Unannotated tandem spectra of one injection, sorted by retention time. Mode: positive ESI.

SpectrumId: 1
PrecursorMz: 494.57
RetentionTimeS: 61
peak_list:
  189.15: 35
  220.93: 28
  221.94: 49
  226.95: 47
  228.96: 31
  240.28: 31
  262.86: 32
  288.92: 199
  311.96: 31
  358.91: 30
  362.92: 28
  370.82: 32
  382.87: 31
  407.32: 26
  413.35: 47
  414.33: 45
  416.16: 39
  419.19: 33
  425.33: 54
  426.83: 38
  449.28: 32
  452.54: 46
  472.40: 40
  474.79: 32
  486.04: 40
  491.45: 32
  492.42: 24
  492.51: 31
  492.55: 33
  493.00: 70
  494.57: 1000

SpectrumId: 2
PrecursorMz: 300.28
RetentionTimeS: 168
peak_list:
  44.99: 34
  124.02: 37
  140.14: 46
  141.14: 41
  141.16: 35
  141.91: 34
  144.44: 41
  160.99: 32
  162.97: 37
  179.97: 45
  180.98: 40
  190.85: 37
  197.98: 36
  217.54: 35
  218.97: 35
  219.09: 61
  219.78: 43
  220.10: 55
  220.93: 34
  227.18: 43
  238.11: 48
  239.64: 32
  240.99: 59
  246.98: 33
  253.25: 32
  258.25: 34
  259.26: 32
  263.72: 70
  264.23: 35
  264.74: 46
  275.26: 51
  282.91: 37
  291.76: 36
  296.42: 35
  300.28: 1000
  300.48: 34

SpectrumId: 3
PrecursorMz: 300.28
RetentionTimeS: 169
peak_list:
  102.79: 30
  121.10: 30
  122.88: 40
  123.12: 43
  125.13: 28
  140.14: 135
  141.14: 29
  162.97: 28
  171.14: 28
  180.98: 33
  199.00: 29
  202.08: 36
  207.67: 32
  219.10: 45
  220.11: 50
  220.93: 47
  231.98: 30
  233.42: 28
  240.65: 36
  240.99: 84
  259.08: 33
  259.62: 30
  263.73: 48
  264.09: 41
  264.24: 29
  265.97: 33
  276.00: 36
  278.68: 29
  279.04: 35
  283.15: 28
  286.48: 30
  297.87: 34
  300.09: 36
  300.28: 1000
  300.55: 29
  300.58: 30

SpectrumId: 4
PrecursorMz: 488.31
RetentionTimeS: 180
peak_list:
  132.93: 17
  171.12: 16
  173.89: 16
  177.33: 28
  187.14: 25
  189.16: 20
  202.54: 15
  227.06: 15
  267.10: 16
  300.34: 16
  301.11: 17
  310.27: 15
  310.37: 17
  321.25: 28
  372.73: 19
  377.98: 17
  406.24: 17
  412.29: 29
  413.26: 40
  414.27: 28
  414.66: 16
  415.30: 18
  431.30: 19
  445.24: 19
  452.27: 23
  468.28: 17
  470.09: 17
  470.29: 23
  471.29: 43
  472.32: 24
  485.24: 26
  485.29: 15
  485.78: 17
  486.29: 16
  488.30: 1000
  488.50: 16

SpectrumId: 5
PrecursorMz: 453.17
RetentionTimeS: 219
peak_list:
  149.10: 65
  191.11: 68
  227.02: 54
  245.81: 68
  310.03: 62
  364.00: 68
  376.92: 64
  390.19: 51
  405.25: 64
  413.27: 47
  450.20: 64
  451.10: 45
  451.18: 60
  451.59: 53
  453.17: 1000
  453.28: 47

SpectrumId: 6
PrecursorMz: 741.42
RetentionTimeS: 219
peak_list:
  185.02: 29
  266.02: 30
  303.13: 44
  327.22: 33
  336.49: 29
  351.22: 33
  389.13: 36
  408.82: 34
  434.89: 44
  436.21: 36
  437.20: 1000
  438.20: 331
  439.20: 126
  442.29: 34
  455.17: 38
  479.52: 36
  505.08: 29
  527.17: 32
  548.52: 36
  559.36: 33
  585.76: 45
  605.45: 31
  611.36: 38
  679.01: 30

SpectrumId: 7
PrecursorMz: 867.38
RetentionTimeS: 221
peak_list:
  175.95: 40
  349.61: 30
  422.27: 79
  437.19: 80
  438.20: 104
  439.20: 56
  443.08: 35
  449.25: 35
  453.17: 1000
  454.17: 244
  454.27: 30
  455.17: 108
  456.17: 49
  457.17: 35
  458.19: 38
  460.86: 30
  478.86: 33
  577.13: 35
  598.03: 35
  667.00: 34
  689.83: 33
  773.33: 29
  774.75: 37
  815.76: 33
  826.69: 29

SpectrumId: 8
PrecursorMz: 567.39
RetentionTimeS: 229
peak_list:
  158.97: 55
  173.42: 59
  226.94: 70
  292.17: 58
  293.14: 58
  293.21: 59
  294.01: 84
  295.09: 55
  295.19: 1000
  295.29: 69
  295.79: 59
  296.19: 122
  310.93: 62
  313.20: 69
  380.18: 58
  385.07: 61
  411.90: 69
  432.08: 59
  437.20: 109
  441.11: 59
  443.21: 59
  470.97: 66
  479.68: 55
  482.88: 78
  489.09: 70
  490.14: 76
  496.15: 56
  510.78: 59
  521.15: 48
  565.13: 45
  567.23: 51

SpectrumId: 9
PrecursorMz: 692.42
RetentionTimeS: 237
peak_list:
  51.43: 28
  132.45: 28
  218.11: 30
  274.08: 29
  278.21: 170
  279.21: 30
  288.92: 25
  294.17: 25
  295.19: 27
  309.87: 24
  332.03: 24
  345.11: 29
  359.16: 30
  403.21: 25
  413.34: 25
  437.10: 31
  437.19: 1000
  437.36: 26
  437.81: 26
  438.20: 304
  438.26: 44
  438.94: 26
  439.20: 99
  440.20: 21
  444.77: 26
  450.78: 33
  455.20: 29
  501.87: 33
  532.92: 33
  555.15: 25
  568.86: 28
  594.14: 33
  594.44: 24
  633.82: 28

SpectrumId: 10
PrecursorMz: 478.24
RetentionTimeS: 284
peak_list:
  135.05: 20
  154.39: 16
  166.00: 19
  200.06: 24
  220.93: 18
  288.92: 23
  310.92: 22
  312.47: 16
  359.24: 16
  363.37: 21
  370.89: 20
  372.18: 18
  373.93: 22
  375.98: 17
  379.36: 25
  380.83: 16
  384.91: 16
  386.36: 24
  387.86: 20
  397.87: 18
  399.21: 16
  412.52: 22
  416.77: 18
  418.53: 21
  430.44: 16
  432.85: 19
  435.25: 16
  437.71: 19
  442.24: 20
  454.74: 18
  475.31: 17
  476.30: 18
  477.96: 16
  478.23: 1000
  478.33: 18
  478.58: 18

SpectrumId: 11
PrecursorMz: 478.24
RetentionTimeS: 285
peak_list:
  176.94: 13
  209.07: 12
  220.03: 11
  243.94: 12
  247.96: 12
  252.11: 11
  258.92: 13
  262.89: 13
  265.07: 12
  287.16: 13
  308.22: 10
  358.55: 10
  366.22: 10
  369.88: 10
  375.46: 11
  383.80: 10
  394.92: 10
  396.82: 12
  402.18: 10
  417.25: 12
  417.86: 10
  418.91: 10
  423.93: 11
  424.04: 12
  427.10: 11
  427.88: 12
  428.18: 11
  434.52: 12
  441.25: 11
  448.19: 10
  464.49: 14
  474.17: 10
  476.22: 16
  476.32: 14
  478.23: 1000
  478.63: 11

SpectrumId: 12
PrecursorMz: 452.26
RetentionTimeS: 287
peak_list:
  63.10: 59
  113.66: 47
  123.08: 57
  175.13: 56
  183.02: 110
  183.17: 56
  186.93: 78
  189.62: 55
  200.04: 54
  218.06: 79
  235.13: 57
  249.38: 46
  259.94: 49
  270.24: 61
  276.90: 47
  282.91: 71
  325.15: 75
  329.86: 57
  333.42: 64
  335.93: 51
  342.90: 52
  343.20: 50
  350.53: 47
  351.13: 50
  352.16: 47
  371.18: 62
  373.20: 50
  378.14: 52
  386.33: 61
  394.96: 64
  400.14: 60
  413.68: 49
  424.23: 364
  430.89: 50
  446.18: 57
  452.25: 1000

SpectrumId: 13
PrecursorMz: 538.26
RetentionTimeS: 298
peak_list:
  133.08: 48
  174.04: 48
  188.10: 48
  226.95: 40
  231.04: 46
  255.18: 41
  281.05: 45
  360.15: 50
  362.92: 45
  410.98: 48
  418.12: 43
  425.44: 45
  430.10: 55
  433.41: 50
  434.22: 43
  437.22: 43
  441.31: 57
  462.17: 45
  471.08: 48
  471.27: 67
  478.21: 56
  494.20: 61
  498.49: 86
  514.29: 55
  519.49: 84
  520.25: 152
  521.26: 90
  522.24: 110
  523.23: 43
  524.26: 41
  528.49: 55
  535.25: 45
  535.42: 61
  535.71: 49
  536.22: 261
  538.25: 1000

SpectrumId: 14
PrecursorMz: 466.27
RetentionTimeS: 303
peak_list:
  76.33: 16
  87.12: 16
  111.12: 22
  144.89: 20
  164.08: 17
  194.39: 16
  215.00: 17
  223.09: 15
  225.99: 17
  260.06: 16
  262.92: 16
  266.12: 16
  294.94: 15
  326.99: 16
  330.92: 16
  332.95: 18
  337.17: 16
  340.14: 17
  340.24: 18
  355.33: 15
  360.21: 15
  365.15: 22
  394.86: 17
  419.39: 16
  427.25: 17
  427.93: 17
  430.65: 17
  438.20: 17
  442.19: 19
  446.17: 16
  448.46: 20
  460.17: 15
  460.84: 18
  464.24: 19
  464.29: 18
  466.27: 1000

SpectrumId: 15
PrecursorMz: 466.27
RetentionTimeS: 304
peak_list:
  121.88: 25
  186.13: 33
  201.17: 28
  215.55: 24
  230.64: 24
  233.61: 22
  241.12: 26
  241.63: 19
  251.63: 21
  284.79: 26
  293.95: 31
  297.08: 20
  317.29: 24
  357.20: 23
  365.15: 22
  371.15: 19
  381.45: 22
  400.24: 21
  402.90: 24
  406.17: 18
  407.18: 21
  412.85: 33
  421.17: 23
  421.25: 22
  422.22: 22
  428.60: 25
  429.55: 21
  432.06: 22
  432.83: 18
  438.20: 20
  442.20: 31
  443.20: 20
  464.20: 21
  466.16: 22
  466.27: 1000
  466.56: 20

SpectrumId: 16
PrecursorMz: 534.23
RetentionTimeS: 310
peak_list:
  48.68: 125
  102.07: 119
  138.06: 86
  165.07: 96
  167.92: 98
  224.03: 113
  259.17: 86
  262.06: 109
  262.16: 82
  267.19: 90
  278.21: 209
  296.00: 109
  296.08: 90
  330.57: 113
  341.26: 82
  359.12: 88
  371.17: 111
  382.84: 84
  388.47: 96
  420.08: 84
  425.59: 105
  430.94: 98
  433.19: 86
  458.86: 88
  461.60: 90
  466.27: 82
  467.16: 88
  473.28: 84
  480.26: 105
  485.17: 84
  497.49: 90
  501.37: 86
  507.04: 90
  532.21: 90
  534.22: 1000
  534.38: 84

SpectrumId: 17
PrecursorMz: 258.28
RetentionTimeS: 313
peak_list:
  53.77: 72
  85.55: 104
  119.96: 85
  123.08: 78
  133.06: 95
  141.00: 67
  143.08: 78
  155.11: 108
  161.13: 82
  178.99: 80
  180.97: 78
  189.17: 80
  189.23: 80
  197.02: 72
  207.18: 108
  207.68: 117
  209.19: 89
  210.35: 74
  218.97: 72
  224.57: 95
  225.46: 72
  232.93: 80
  234.94: 106
  240.27: 91
  241.27: 69
  245.94: 70
  246.11: 78
  256.26: 219
  256.31: 104
  258.10: 91
  258.19: 70
  258.28: 1000

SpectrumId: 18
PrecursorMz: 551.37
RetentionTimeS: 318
peak_list:
  136.89: 63
  137.43: 53
  155.04: 44
  184.55: 55
  193.05: 45
  219.14: 85
  220.17: 44
  225.11: 45
  243.96: 47
  251.13: 74
  263.13: 240
  264.14: 87
  265.08: 46
  265.14: 46
  269.15: 65
  281.14: 439
  282.15: 121
  288.08: 52
  288.48: 56
  295.16: 520
  296.16: 309
  299.15: 132
  301.18: 56
  302.18: 47
  305.66: 47
  313.17: 358
  313.21: 45
  314.17: 197
  319.42: 48
  331.18: 155
  333.18: 49
  373.69: 51
  376.29: 51
  506.00: 49
  534.22: 59
  551.36: 1000

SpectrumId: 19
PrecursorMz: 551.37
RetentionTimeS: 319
peak_list:
  77.13: 26
  96.36: 28
  155.04: 25
  177.06: 25
  186.12: 24
  193.15: 28
  208.75: 28
  211.04: 29
  219.14: 24
  222.28: 27
  232.73: 29
  237.15: 33
  245.25: 27
  251.13: 39
  263.13: 324
  264.13: 67
  279.19: 94
  281.14: 261
  281.25: 34
  282.15: 128
  283.16: 31
  293.20: 26
  295.16: 522
  296.16: 139
  297.16: 29
  299.15: 127
  300.15: 35
  313.17: 450
  314.17: 110
  325.77: 27
  331.18: 107
  332.18: 46
  504.31: 26
  519.33: 37
  551.20: 37
  551.36: 1000

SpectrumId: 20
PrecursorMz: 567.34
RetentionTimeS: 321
peak_list:
  94.28: 100
  96.96: 111
  100.55: 107
  124.97: 113
  133.00: 127
  142.98: 120
  151.02: 100
  171.02: 100
  179.94: 116
  213.02: 102
  227.05: 131
  235.11: 107
  259.03: 100
  279.11: 282
  280.10: 164
  281.11: 100
  297.11: 407
  298.12: 196
  301.18: 160
  311.13: 158
  311.24: 104
  329.14: 176
  330.14: 127
  342.15: 116
  343.15: 129
  434.24: 109
  477.32: 104
  533.30: 193
  534.33: 104
  535.31: 456
  536.31: 320
  537.31: 156
  565.08: 104
  565.33: 135
  567.33: 1000
  567.41: 111

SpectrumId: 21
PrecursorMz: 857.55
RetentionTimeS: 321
peak_list:
  45.01: 76
  98.90: 58
  175.94: 75
  238.04: 67
  244.46: 72
  297.18: 58
  298.10: 57
  301.17: 1000
  301.26: 64
  301.86: 60
  302.18: 306
  303.18: 69
  304.18: 64
  314.17: 81
  329.18: 61
  331.20: 64
  343.13: 67
  344.13: 55
  418.77: 57
  573.33: 167
  574.34: 66
  579.36: 112
  580.36: 93
  581.37: 58
  589.32: 57
  593.36: 55
  597.30: 67
  599.33: 57
  609.31: 61
  611.34: 89
  672.29: 61
  683.64: 57
  727.91: 58
  847.51: 80
  854.53: 67
  857.55: 512

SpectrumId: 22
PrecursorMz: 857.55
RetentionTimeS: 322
peak_list:
  244.05: 39
  301.17: 1000
  302.11: 50
  302.18: 132
  303.18: 36
  309.17: 40
  331.17: 40
  341.20: 45
  343.12: 35
  361.12: 43
  533.49: 40
  551.35: 47
  563.36: 49
  573.33: 90
  574.34: 85
  575.35: 56
  577.34: 42
  577.40: 39
  579.36: 71
  580.36: 56
  581.25: 70
  581.35: 35
  582.32: 45
  582.37: 38
  591.36: 41
  598.43: 56
  601.34: 51
  625.40: 39
  774.16: 38
  853.55: 31
  854.80: 42
  855.43: 38
  857.54: 287

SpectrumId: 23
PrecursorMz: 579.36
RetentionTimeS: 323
peak_list:
  111.04: 122
  133.98: 122
  172.81: 119
  191.36: 125
  230.12: 119
  236.54: 151
  278.94: 134
  279.20: 134
  281.14: 125
  295.15: 145
  301.17: 890
  302.18: 208
  308.12: 131
  313.17: 116
  319.14: 122
  319.23: 140
  321.13: 134
  321.25: 145
  323.22: 122
  325.07: 113
  335.97: 116
  341.14: 128
  371.16: 136
  401.94: 163
  448.25: 140
  466.74: 131
  479.30: 125
  512.87: 116
  538.38: 122
  560.33: 122
  576.42: 231
  577.41: 225
  579.24: 134
  579.36: 1000
  579.44: 122
  579.74: 119

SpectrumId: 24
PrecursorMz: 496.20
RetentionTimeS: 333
peak_list:
  115.07: 49
  226.95: 48
  235.14: 66
  240.03: 61
  276.16: 61
  281.14: 51
  287.14: 45
  288.92: 54
  301.18: 65
  307.40: 44
  314.61: 51
  363.14: 89
  369.18: 51
  371.16: 42
  373.13: 59
  376.00: 44
  401.18: 58
  418.10: 54
  423.22: 54
  431.13: 79
  435.45: 50
  441.93: 45
  448.19: 43
  457.39: 48
  460.12: 44
  462.28: 45
  466.24: 179
  466.31: 71
  468.25: 49
  475.28: 45
  475.41: 51
  478.79: 59
  492.79: 64
  493.32: 71
  494.24: 54
  496.20: 1000

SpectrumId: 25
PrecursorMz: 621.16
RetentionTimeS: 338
peak_list:
  148.65: 67
  149.02: 247
  165.13: 75
  193.05: 61
  226.95: 145
  231.08: 61
  236.02: 56
  253.08: 53
  279.24: 58
  295.15: 72
  305.19: 55
  350.89: 63
  385.09: 53
  412.86: 58
  423.11: 67
  429.10: 53
  430.91: 60
  458.25: 56
  465.13: 55
  473.07: 63
  492.24: 53
  517.07: 73
  533.10: 58
  535.16: 53
  543.80: 56
  550.81: 53
  572.80: 73
  573.15: 76
  577.13: 78
  578.14: 70
  605.87: 55
  621.16: 1000
  621.25: 92

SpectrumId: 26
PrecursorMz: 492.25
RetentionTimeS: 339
peak_list:
  162.06: 17
  190.17: 18
  192.95: 16
  192.99: 16
  202.02: 21
  202.75: 15
  219.61: 18
  226.44: 18
  230.17: 17
  235.02: 15
  256.97: 18
  263.12: 15
  301.17: 20
  305.36: 17
  327.27: 15
  357.91: 17
  379.15: 16
  380.16: 16
  383.15: 25
  397.81: 18
  407.41: 21
  420.17: 17
  421.17: 19
  424.22: 19
  442.20: 27
  443.48: 21
  453.02: 18
  460.18: 16
  485.99: 18
  489.30: 20
  489.35: 16
  490.02: 18
  490.34: 15
  492.17: 15
  492.25: 1000
  492.47: 20

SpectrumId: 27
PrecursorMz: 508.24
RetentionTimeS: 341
peak_list:
  167.04: 60
  186.05: 76
  217.06: 73
  223.46: 76
  226.95: 95
  229.00: 54
  237.22: 63
  245.82: 73
  250.17: 68
  265.16: 54
  267.92: 85
  273.04: 62
  281.14: 59
  281.24: 73
  288.94: 115
  301.17: 63
  307.12: 57
  312.53: 60
  336.93: 63
  342.62: 70
  371.16: 137
  379.14: 81
  390.19: 59
  422.50: 56
  434.25: 73
  443.20: 57
  454.46: 62
  461.17: 70
  470.08: 57
  481.59: 54
  505.21: 54
  505.32: 172
  506.22: 95
  506.32: 148
  508.24: 1000
  508.32: 72

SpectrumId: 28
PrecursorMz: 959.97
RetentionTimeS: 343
peak_list:
  173.13: 26
  214.92: 30
  225.59: 30
  226.96: 34
  279.57: 27
  290.92: 29
  301.17: 33
  307.23: 35
  340.21: 30
  372.13: 28
  438.15: 32
  460.22: 40
  470.95: 28
  492.08: 29
  492.25: 1000
  492.43: 54
  492.96: 21
  493.07: 40
  493.25: 263
  493.68: 22
  494.25: 239
  495.25: 78
  496.25: 29
  672.40: 51
  696.84: 32
  769.04: 29
  820.94: 30
  836.12: 27
  836.69: 28
  859.88: 28
  864.37: 30
  901.38: 37
  918.99: 33
  932.11: 30
  934.58: 27
  959.95: 37

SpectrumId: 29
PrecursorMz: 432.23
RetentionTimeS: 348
peak_list:
  107.97: 12
  109.10: 11
  155.11: 11
  226.95: 11
  229.35: 11
  230.12: 10
  230.93: 13
  248.10: 11
  256.22: 12
  257.08: 11
  264.02: 17
  272.14: 11
  281.87: 11
  294.88: 10
  317.21: 10
  327.18: 12
  337.10: 12
  347.38: 12
  353.20: 12
  371.16: 23
  374.95: 12
  378.02: 21
  382.13: 10
  387.66: 9
  388.21: 13
  389.21: 13
  394.12: 11
  409.11: 11
  409.62: 13
  421.04: 14
  429.24: 12
  430.16: 11
  430.22: 17
  432.23: 1000
  432.33: 11
  432.39: 10

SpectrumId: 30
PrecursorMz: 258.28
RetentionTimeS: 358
peak_list:
  99.04: 45
  103.05: 34
  108.36: 33
  113.14: 42
  114.36: 41
  115.03: 51
  119.08: 52
  121.10: 85
  123.12: 33
  137.10: 31
  139.90: 32
  151.11: 32
  157.14: 32
  176.98: 39
  187.17: 33
  207.17: 123
  212.63: 34
  215.03: 42
  221.34: 46
  226.94: 52
  230.61: 36
  232.02: 32
  236.09: 31
  256.27: 93
  256.30: 188
  258.14: 36
  258.28: 1000

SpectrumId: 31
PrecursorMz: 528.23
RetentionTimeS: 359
peak_list:
  45.24: 36
  107.97: 51
  135.00: 31
  156.02: 31
  166.09: 60
  232.07: 55
  240.02: 31
  244.17: 33
  256.04: 31
  273.07: 43
  283.22: 28
  300.15: 30
  345.24: 35
  360.92: 28
  413.26: 36
  414.21: 30
  435.23: 33
  442.89: 34
  445.16: 43
  456.27: 29
  460.23: 33
  460.87: 27
  463.30: 38
  466.12: 33
  466.85: 31
  492.25: 89
  493.25: 29
  498.30: 27
  508.53: 53
  513.04: 32
  518.62: 31
  522.28: 31
  525.32: 31
  526.26: 32
  526.33: 27
  528.22: 1000

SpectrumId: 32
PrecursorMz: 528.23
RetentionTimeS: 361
peak_list:
  50.25: 27
  165.07: 29
  183.05: 29
  186.05: 29
  200.04: 40
  201.04: 39
  207.17: 32
  219.92: 28
  232.08: 97
  238.08: 26
  239.92: 29
  275.98: 25
  310.27: 26
  323.12: 31
  328.23: 29
  370.24: 53
  385.24: 25
  395.79: 25
  402.54: 27
  405.52: 29
  407.52: 25
  409.25: 25
  414.25: 32
  424.19: 28
  444.88: 26
  457.90: 25
  460.22: 54
  464.23: 35
  465.16: 25
  483.88: 28
  484.07: 25
  492.25: 146
  494.25: 28
  498.26: 26
  524.15: 28
  528.22: 1000

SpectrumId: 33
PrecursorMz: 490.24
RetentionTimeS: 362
peak_list:
  152.97: 42
  154.04: 33
  155.60: 49
  192.96: 34
  196.74: 35
  220.93: 49
  248.13: 30
  288.72: 31
  288.92: 42
  350.90: 29
  354.87: 31
  363.69: 33
  365.15: 38
  367.15: 29
  383.15: 55
  384.16: 35
  393.87: 28
  402.89: 29
  408.85: 28
  414.26: 28
  417.64: 44
  419.18: 51
  422.98: 30
  429.06: 29
  429.85: 34
  439.17: 34
  442.19: 82
  444.19: 33
  444.95: 35
  447.86: 31
  462.18: 28
  465.92: 34
  471.32: 28
  485.47: 31
  490.23: 1000
  490.50: 32

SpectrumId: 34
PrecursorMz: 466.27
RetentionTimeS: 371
peak_list:
  109.03: 47
  172.05: 39
  204.79: 37
  207.18: 40
  212.05: 44
  213.89: 35
  230.07: 50
  248.96: 60
  254.13: 44
  279.14: 38
  288.92: 42
  293.12: 46
  324.10: 35
  346.21: 37
  354.29: 43
  365.15: 38
  374.20: 46
  383.15: 36
  388.06: 47
  388.20: 62
  390.18: 46
  394.24: 38
  408.85: 36
  418.23: 48
  420.20: 42
  432.76: 44
  436.22: 64
  442.20: 43
  447.17: 42
  459.16: 59
  463.30: 71
  464.20: 145
  464.24: 78
  464.31: 55
  466.19: 80
  466.27: 1000

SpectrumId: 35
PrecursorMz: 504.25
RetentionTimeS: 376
peak_list:
  68.06: 46
  127.04: 36
  146.10: 50
  148.09: 45
  152.07: 38
  164.11: 42
  167.02: 53
  174.06: 44
  201.10: 39
  215.08: 42
  218.02: 46
  235.13: 44
  302.97: 42
  306.90: 35
  307.10: 39
  316.91: 42
  335.18: 42
  371.16: 34
  380.85: 39
  381.20: 46
  401.26: 37
  408.25: 36
  419.20: 39
  444.23: 37
  444.33: 51
  445.24: 40
  446.21: 53
  455.17: 44
  463.98: 45
  476.83: 46
  501.78: 38
  502.24: 55
  502.30: 38
  504.07: 35
  504.25: 1000
  504.33: 35

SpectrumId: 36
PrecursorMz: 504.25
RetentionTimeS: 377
peak_list:
  70.20: 68
  121.10: 76
  127.04: 71
  164.10: 92
  166.05: 58
  188.07: 58
  192.10: 74
  200.10: 52
  259.12: 60
  351.53: 100
  359.29: 66
  365.18: 68
  371.17: 44
  378.23: 60
  381.18: 73
  388.45: 63
  430.66: 79
  434.25: 81
  441.27: 71
  444.24: 79
  445.23: 58
  447.24: 99
  465.80: 82
  468.31: 57
  482.05: 82
  485.35: 79
  502.24: 69
  502.57: 61
  504.16: 89
  504.25: 1000

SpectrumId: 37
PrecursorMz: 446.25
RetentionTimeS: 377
peak_list:
  100.65: 23
  152.11: 27
  167.73: 31
  171.09: 21
  174.93: 23
  188.08: 28
  188.60: 23
  226.96: 33
  229.12: 27
  275.03: 20
  287.16: 20
  321.79: 20
  339.64: 26
  349.30: 23
  375.25: 20
  377.65: 23
  384.23: 28
  386.90: 28
  394.26: 41
  403.39: 19
  407.33: 20
  414.22: 28
  419.18: 40
  426.29: 36
  429.29: 24
  437.19: 20
  442.19: 24
  443.41: 30
  443.72: 25
  444.12: 18
  444.30: 26
  446.05: 25
  446.14: 23
  446.24: 1000
  446.38: 21
  446.64: 27

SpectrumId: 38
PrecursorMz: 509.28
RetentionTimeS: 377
peak_list:
  63.03: 44
  156.08: 79
  168.54: 43
  171.06: 47
  174.06: 56
  193.01: 49
  207.00: 41
  243.12: 43
  269.38: 40
  279.08: 40
  287.04: 42
  288.92: 61
  315.19: 44
  319.43: 52
  351.08: 40
  371.66: 46
  386.86: 50
  391.35: 47
  407.82: 40
  419.73: 46
  421.22: 42
  430.31: 45
  441.30: 42
  446.97: 41
  448.26: 137
  448.32: 43
  450.26: 78
  451.26: 53
  451.48: 53
  453.45: 42
  464.28: 55
  506.25: 144
  507.27: 96
  507.33: 1000
  509.28: 151
  509.34: 98

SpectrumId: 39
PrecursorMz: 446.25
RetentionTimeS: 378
peak_list:
  226.95: 5
  394.25: 6
  446.24: 1000

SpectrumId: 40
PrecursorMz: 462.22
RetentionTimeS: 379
peak_list:
  71.15: 63
  164.11: 55
  193.12: 84
  209.08: 52
  220.93: 55
  244.97: 78
  289.03: 87
  302.90: 63
  337.16: 65
  338.16: 72
  365.14: 68
  368.75: 47
  370.87: 52
  371.20: 62
  375.54: 66
  383.06: 56
  391.21: 68
  395.22: 58
  402.17: 52
  403.17: 71
  419.17: 66
  422.17: 62
  424.57: 65
  434.14: 77
  439.99: 59
  442.19: 59
  460.26: 87
  461.94: 60
  462.22: 1000
  462.36: 52

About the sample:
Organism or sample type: Cyanobacteria
Instrument: maXis
Preparation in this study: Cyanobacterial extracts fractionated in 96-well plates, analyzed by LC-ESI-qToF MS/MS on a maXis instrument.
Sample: method: LC-ESI-qToF MS/MS, maXis
Data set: Cyanobacteria
